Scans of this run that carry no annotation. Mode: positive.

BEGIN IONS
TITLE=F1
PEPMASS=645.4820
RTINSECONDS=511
109.097 11
215.108 13
221.123 11
257.161 11
282.083 11
302.194 11
311.262 17
475.244 11
643.461 11
645.484 100
END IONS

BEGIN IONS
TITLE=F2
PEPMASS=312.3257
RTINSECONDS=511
129.103 48
133.102 43
139.098 45
183.105 73
259.180 40
265.050 46
275.190 41
293.211 58
294.272 57
310.311 100
END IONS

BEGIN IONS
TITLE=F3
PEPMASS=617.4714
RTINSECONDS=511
120.080 9
207.095 11
319.241 14
335.214 12
409.327 9
599.453 14
614.442 12
615.343 13
615.463 45
617.479 100
END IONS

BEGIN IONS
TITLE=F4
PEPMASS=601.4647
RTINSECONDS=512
161.133 7
173.123 7
227.162 6
229.209 8
321.292 13
354.273 8
585.487 7
598.493 9
599.461 8
601.459 100
END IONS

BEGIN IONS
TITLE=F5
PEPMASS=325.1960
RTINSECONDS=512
211.069 8
213.220 7
219.212 10
227.144 9
234.231 6
268.135 9
285.291 8
289.300 6
296.331 9
325.201 100
END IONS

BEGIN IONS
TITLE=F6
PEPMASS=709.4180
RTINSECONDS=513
211.168 14
269.170 11
334.202 11
365.138 14
654.352 10
706.526 11
707.410 15
707.518 22
707.559 14
709.416 100
END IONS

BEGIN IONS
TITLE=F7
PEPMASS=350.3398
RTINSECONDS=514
137.133 9
180.143 9
187.150 11
213.167 7
266.250 4
315.177 9
333.208 3
350.340 100
END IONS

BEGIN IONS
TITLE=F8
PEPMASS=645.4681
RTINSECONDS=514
206.107 8
247.112 9
335.218 17
363.179 8
391.857 9
500.383 8
596.446 9
627.453 11
643.476 24
645.478 100
END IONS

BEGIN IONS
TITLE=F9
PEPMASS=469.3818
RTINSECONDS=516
75.049 6
152.009 6
176.142 4
184.181 4
253.167 7
295.204 5
352.222 5
423.272 5
467.364 5
469.387 100
END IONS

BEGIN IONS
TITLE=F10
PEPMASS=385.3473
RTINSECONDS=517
81.069 20
115.077 18
133.099 19
173.140 19
207.202 19
253.200 22
349.292 21
367.330 100
368.333 23
383.366 20
END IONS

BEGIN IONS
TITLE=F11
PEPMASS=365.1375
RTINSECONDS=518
138.091 100
145.094 20
217.189 22
237.216 27
255.170 31
266.223 20
345.305 14
349.188 15
363.288 29
363.323 21
END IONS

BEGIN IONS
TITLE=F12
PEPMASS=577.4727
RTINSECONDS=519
123.123 28
231.188 30
293.190 78
293.214 100
294.207 31
295.226 47
557.453 27
574.439 34
575.403 32
575.443 39
END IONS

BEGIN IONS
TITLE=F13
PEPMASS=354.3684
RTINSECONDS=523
161.131 2
166.168 2
167.140 2
183.121 2
243.213 3
284.290 15
285.160 3
285.263 3
285.302 5
354.368 100
END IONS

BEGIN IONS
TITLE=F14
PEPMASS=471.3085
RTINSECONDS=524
97.104 10
109.103 19
163.110 13
163.153 12
201.124 15
429.334 19
468.336 11
468.367 20
469.335 15
471.307 100
END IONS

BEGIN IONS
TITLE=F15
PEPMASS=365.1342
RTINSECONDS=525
175.127 2
219.215 3
237.166 4
243.103 5
266.227 4
281.137 3
287.144 2
349.208 4
363.179 3
365.132 100
END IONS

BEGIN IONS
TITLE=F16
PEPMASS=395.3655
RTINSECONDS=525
113.136 77
163.148 69
173.135 100
195.121 54
265.252 62
315.230 75
348.221 54
356.337 57
379.299 55
393.363 70
END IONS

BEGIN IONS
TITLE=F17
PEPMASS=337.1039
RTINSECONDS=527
81.071 2
97.062 2
198.190 2
233.224 2
296.687 1
318.254 2
320.332 2
335.145 3
335.193 3
337.103 100
END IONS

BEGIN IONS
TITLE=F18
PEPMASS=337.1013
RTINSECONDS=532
123.121 6
153.159 3
170.154 5
205.119 5
282.246 5
318.180 6
321.320 7
335.217 5
337.101 100
END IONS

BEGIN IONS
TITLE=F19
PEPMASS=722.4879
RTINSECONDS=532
327.074 33
383.137 36
439.201 32
495.259 62
551.325 53
607.367 27
608.392 24
663.447 100
664.452 46
685.441 26
END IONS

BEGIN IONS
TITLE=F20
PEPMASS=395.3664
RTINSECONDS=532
85.099 76
160.105 69
172.131 100
215.190 62
256.187 66
269.214 66
275.157 66
281.247 65
284.284 89
297.241 78
END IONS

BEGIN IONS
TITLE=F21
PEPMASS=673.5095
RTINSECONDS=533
165.083 8
187.133 8
309.150 8
335.215 12
336.236 10
337.273 10
358.279 8
557.444 8
671.478 19
673.505 100
END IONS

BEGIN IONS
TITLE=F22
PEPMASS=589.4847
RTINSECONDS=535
163.152 15
191.178 13
215.167 14
290.213 20
293.222 13
308.210 17
310.243 22
317.205 12
571.471 32
589.483 100
END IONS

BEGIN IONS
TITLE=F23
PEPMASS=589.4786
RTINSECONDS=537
109.097 35
161.138 34
289.265 36
290.192 44
292.225 33
383.302 34
571.458 46
587.422 50
587.460 44
589.471 100
END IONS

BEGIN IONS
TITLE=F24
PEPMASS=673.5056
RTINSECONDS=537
301.231 5
325.064 4
335.206 13
339.295 5
391.238 7
392.242 5
393.320 5
671.465 5
671.514 8
673.501 100
END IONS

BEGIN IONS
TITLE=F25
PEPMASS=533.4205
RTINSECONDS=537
93.053 47
95.086 45
221.089 41
262.260 54
265.257 46
277.201 54
295.195 39
515.453 50
516.456 42
531.387 100
END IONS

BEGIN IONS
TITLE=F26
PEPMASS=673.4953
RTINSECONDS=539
123.115 6
157.084 8
185.123 7
193.140 8
276.223 6
334.249 8
391.264 11
417.217 8
671.476 10
673.505 100
END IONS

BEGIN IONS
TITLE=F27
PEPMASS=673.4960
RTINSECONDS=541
110.105 29
163.078 28
282.279 25
339.299 24
378.245 24
391.240 23
671.401 29
671.475 100
671.536 45
673.503 92
END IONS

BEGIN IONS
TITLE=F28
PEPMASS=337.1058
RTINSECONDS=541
111.117 8
321.302 6
333.690 4
335.203 7
337.103 100
END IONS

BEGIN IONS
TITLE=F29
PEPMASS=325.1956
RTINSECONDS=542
105.073 15
271.079 17
306.177 13
307.269 7
308.205 13
322.367 4
325.196 100
END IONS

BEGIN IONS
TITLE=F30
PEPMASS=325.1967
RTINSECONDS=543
139.146 100
256.271 75
END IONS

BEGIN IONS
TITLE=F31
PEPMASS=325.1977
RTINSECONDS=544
154.936 17
156.990 10
175.142 9
269.139 10
323.197 12
325.198 100
END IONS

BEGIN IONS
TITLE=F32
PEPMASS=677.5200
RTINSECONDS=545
193.163 13
194.097 13
337.085 17
365.091 11
365.139 51
442.334 11
488.151 11
674.489 13
675.498 30
677.525 100
END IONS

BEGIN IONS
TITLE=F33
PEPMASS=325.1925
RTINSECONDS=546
95.095 4
163.148 7
213.171 5
305.250 3
309.228 5
320.148 5
323.189 5
323.310 3
325.197 100
END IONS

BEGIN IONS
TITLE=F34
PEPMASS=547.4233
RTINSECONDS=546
175.137 24
177.126 31
189.063 28
215.149 24
237.219 34
319.225 39
431.359 30
526.517 26
545.411 48
547.429 100
END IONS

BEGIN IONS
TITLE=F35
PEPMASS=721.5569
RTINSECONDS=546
136.071 16
184.199 16
337.112 14
440.323 25
470.372 18
495.276 26
607.391 16
663.443 19
719.554 30
721.548 100
END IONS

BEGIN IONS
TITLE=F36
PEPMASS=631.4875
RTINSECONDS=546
90.048 77
95.085 56
179.143 70
201.132 61
215.121 64
247.182 61
277.219 84
301.222 73
613.488 98
629.488 100
END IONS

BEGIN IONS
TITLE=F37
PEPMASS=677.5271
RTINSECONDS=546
135.123 20
180.105 21
337.111 24
365.108 41
365.136 100
393.208 19
433.283 24
658.566 19
675.480 29
675.521 41
END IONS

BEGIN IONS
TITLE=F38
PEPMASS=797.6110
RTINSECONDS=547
95.088 2
293.713 2
488.344 2
571.415 3
794.558 2
794.666 2
795.513 3
795.554 4
795.592 2
797.603 100
END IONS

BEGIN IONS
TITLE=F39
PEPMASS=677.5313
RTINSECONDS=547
170.155 8
193.117 9
209.159 9
255.868 9
337.106 17
365.081 8
365.131 43
674.430 13
675.485 33
677.529 100
END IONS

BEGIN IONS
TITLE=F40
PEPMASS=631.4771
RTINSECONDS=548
111.119 25
259.178 28
277.220 36
337.285 43
375.253 25
378.417 31
596.395 25
615.477 27
629.434 58
631.474 100
END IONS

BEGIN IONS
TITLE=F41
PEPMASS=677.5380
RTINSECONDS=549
97.104 14
127.076 14
189.081 12
199.172 11
280.235 11
337.011 12
365.119 21
400.299 11
675.525 63
677.537 100
END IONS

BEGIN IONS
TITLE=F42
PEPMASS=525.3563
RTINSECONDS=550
197.174 4
235.210 3
255.093 4
313.284 3
403.323 3
506.325 4
508.426 3
511.467 3
523.436 7
525.354 100
END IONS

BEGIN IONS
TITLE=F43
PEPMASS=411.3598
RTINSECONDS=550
109.103 75
118.837 60
183.122 98
261.262 91
285.241 69
326.263 54
377.268 100
394.409 68
END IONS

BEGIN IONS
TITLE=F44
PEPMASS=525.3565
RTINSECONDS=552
125.102 9
171.124 14
237.200 9
243.138 7
279.246 10
483.288 8
495.819 8
509.456 10
522.485 8
525.354 100
END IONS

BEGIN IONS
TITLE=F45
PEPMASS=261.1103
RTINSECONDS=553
254.090 10
261.112 100
END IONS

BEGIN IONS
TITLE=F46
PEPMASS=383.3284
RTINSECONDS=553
95.087 95
113.964 54
159.111 49
175.102 68
189.107 82
217.162 100
272.156 63
295.202 91
335.161 57
381.356 65
END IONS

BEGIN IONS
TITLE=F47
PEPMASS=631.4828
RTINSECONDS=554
225.146 15
293.183 15
333.096 16
339.280 16
347.225 14
629.255 14
629.399 46
629.472 100
629.499 87
629.581 13
END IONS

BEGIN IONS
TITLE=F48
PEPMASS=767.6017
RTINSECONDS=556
89.069 9
178.145 7
209.159 7
245.203 8
255.260 8
334.238 9
765.477 10
765.547 22
765.590 20
767.601 100
END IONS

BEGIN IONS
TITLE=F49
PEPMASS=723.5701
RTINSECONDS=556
88.114 8
98.057 7
152.122 9
235.211 8
385.357 8
411.365 8
466.320 8
720.577 14
721.542 20
723.573 100
END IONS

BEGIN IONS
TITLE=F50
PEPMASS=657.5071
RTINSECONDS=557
123.119 6
159.107 4
308.245 5
375.257 10
378.326 5
637.532 6
639.524 5
655.486 11
655.526 10
657.498 100
END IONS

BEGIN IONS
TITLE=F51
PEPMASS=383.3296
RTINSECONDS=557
97.094 100
215.029 37
283.221 16
283.308 55
337.308 66
343.209 40
381.117 48
END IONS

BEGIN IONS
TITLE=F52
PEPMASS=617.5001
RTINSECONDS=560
153.159 15
183.179 15
189.166 12
310.227 11
327.285 13
337.281 11
402.281 11
599.497 21
615.416 14
617.505 100
END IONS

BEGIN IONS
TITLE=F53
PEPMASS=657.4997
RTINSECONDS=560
91.056 9
155.108 10
163.111 11
173.152 9
227.198 8
367.286 10
376.216 12
638.594 12
655.495 21
657.508 100
END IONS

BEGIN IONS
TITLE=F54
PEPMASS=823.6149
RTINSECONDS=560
148.107 5
180.095 5
227.181 5
255.231 6
422.364 5
721.473 5
820.541 5
821.561 5
822.054 5
823.622 100
END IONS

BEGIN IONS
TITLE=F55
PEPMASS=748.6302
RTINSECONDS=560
203.848 7
227.200 34
228.204 17
255.227 60
283.259 100
284.266 20
311.289 41
312.293 19
746.539 11
748.623 57
END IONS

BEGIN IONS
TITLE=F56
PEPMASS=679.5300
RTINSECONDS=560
111.042 17
165.135 21
223.114 16
252.230 18
337.058 31
337.092 82
365.132 100
366.125 34
366.151 36
677.536 36
END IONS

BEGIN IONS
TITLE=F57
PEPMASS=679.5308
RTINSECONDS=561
279.183 25
282.264 21
337.109 91
338.084 21
365.135 100
366.141 50
487.143 21
676.511 26
677.404 37
677.541 91
END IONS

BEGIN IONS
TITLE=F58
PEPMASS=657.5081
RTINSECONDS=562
121.109 11
295.083 13
319.230 10
340.116 15
399.218 10
402.223 10
403.236 13
437.311 12
621.460 15
655.478 100
END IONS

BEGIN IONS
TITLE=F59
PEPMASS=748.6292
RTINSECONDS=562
91.060 18
183.142 19
227.200 73
255.236 66
283.261 44
284.276 25
311.296 58
455.302 19
727.599 24
748.626 100
END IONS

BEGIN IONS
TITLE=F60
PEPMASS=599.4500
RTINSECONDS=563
155.138 53
244.201 51
270.201 48
301.198 47
318.184 50
318.244 73
338.199 49
344.160 47
564.337 47
597.458 100
END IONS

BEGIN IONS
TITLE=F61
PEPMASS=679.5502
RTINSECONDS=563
115.076 7
115.107 7
117.093 10
287.228 7
337.103 30
365.133 50
366.139 8
677.517 23
677.560 24
679.545 100
END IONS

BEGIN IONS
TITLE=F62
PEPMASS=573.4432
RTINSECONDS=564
181.140 18
185.139 14
189.105 21
206.187 14
221.117 15
261.118 26
272.210 14
292.192 15
317.208 37
573.448 100
END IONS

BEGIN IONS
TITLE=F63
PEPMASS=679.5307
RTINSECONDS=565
205.191 9
241.132 8
337.043 13
337.104 44
365.137 52
366.142 16
491.366 7
677.464 18
677.507 31
679.540 100
END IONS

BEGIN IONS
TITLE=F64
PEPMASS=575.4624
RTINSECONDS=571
177.128 16
195.139 17
265.238 9
265.261 10
277.216 15
295.226 11
319.194 9
319.233 13
320.229 9
575.468 100
END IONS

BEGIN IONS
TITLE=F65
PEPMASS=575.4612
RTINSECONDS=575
149.127 7
154.145 7
199.119 8
261.096 7
295.199 10
319.224 11
337.103 12
402.333 7
414.076 6
575.466 100
END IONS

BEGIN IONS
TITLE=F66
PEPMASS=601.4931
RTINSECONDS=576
123.111 20
173.160 19
227.198 21
260.164 19
319.189 27
319.231 100
320.238 24
365.137 53
366.155 21
447.294 19
END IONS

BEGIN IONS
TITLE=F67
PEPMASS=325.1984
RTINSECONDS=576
277.148 8
281.853 9
323.056 6
325.199 100
END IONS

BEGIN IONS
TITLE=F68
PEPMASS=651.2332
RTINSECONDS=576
99.082 17
184.998 13
241.107 13
337.107 100
338.057 16
338.113 36
339.290 22
411.388 13
418.130 15
648.581 19
END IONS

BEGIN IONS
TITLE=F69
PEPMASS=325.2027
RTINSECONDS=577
245.043 5
300.888 6
323.190 6
325.202 100
END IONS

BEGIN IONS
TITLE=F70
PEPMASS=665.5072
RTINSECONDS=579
227.165 57
313.216 58
313.272 55
365.125 89
440.207 59
495.212 100
535.503 55
662.561 65
663.518 58
663.570 54
END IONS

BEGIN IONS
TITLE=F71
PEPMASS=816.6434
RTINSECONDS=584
262.242 16
280.265 34
298.267 21
636.594 43
637.597 19
654.588 100
655.593 46
656.582 19
813.632 22
814.630 20
END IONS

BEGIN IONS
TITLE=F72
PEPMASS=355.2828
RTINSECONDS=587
295.189 100
351.110 60
353.227 50
353.746 31
END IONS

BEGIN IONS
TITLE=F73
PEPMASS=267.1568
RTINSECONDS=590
152.103 15
181.088 11
249.140 12
267.153 100
END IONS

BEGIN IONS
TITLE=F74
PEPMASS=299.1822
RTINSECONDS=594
80.941 17
216.925 21
233.085 8
252.888 16
253.181 19
297.068 22
299.180 100
END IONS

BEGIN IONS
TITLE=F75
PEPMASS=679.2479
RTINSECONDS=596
200.952 12
226.951 9
337.086 23
338.113 11
365.075 8
365.139 100
366.121 23
406.962 9
540.900 13
676.459 11
END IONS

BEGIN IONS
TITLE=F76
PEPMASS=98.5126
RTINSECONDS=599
83.941 13
87.002 70
87.504 15
98.514 100
END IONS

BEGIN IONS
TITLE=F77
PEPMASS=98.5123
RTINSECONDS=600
86.999 100
89.027 36
90.942 73
END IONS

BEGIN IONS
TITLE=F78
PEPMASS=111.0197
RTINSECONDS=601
78.002 32
81.940 34
84.952 29
87.006 49
90.005 48
96.006 34
99.000 40
99.014 100
99.072 11
END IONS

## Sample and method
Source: Homo sapiens
Acquired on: maXis
Extract: 80% methanol
Method: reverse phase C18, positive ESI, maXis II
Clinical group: deceased
Material: skin swab
Treatment: decomposition of donor body outdoors
Project: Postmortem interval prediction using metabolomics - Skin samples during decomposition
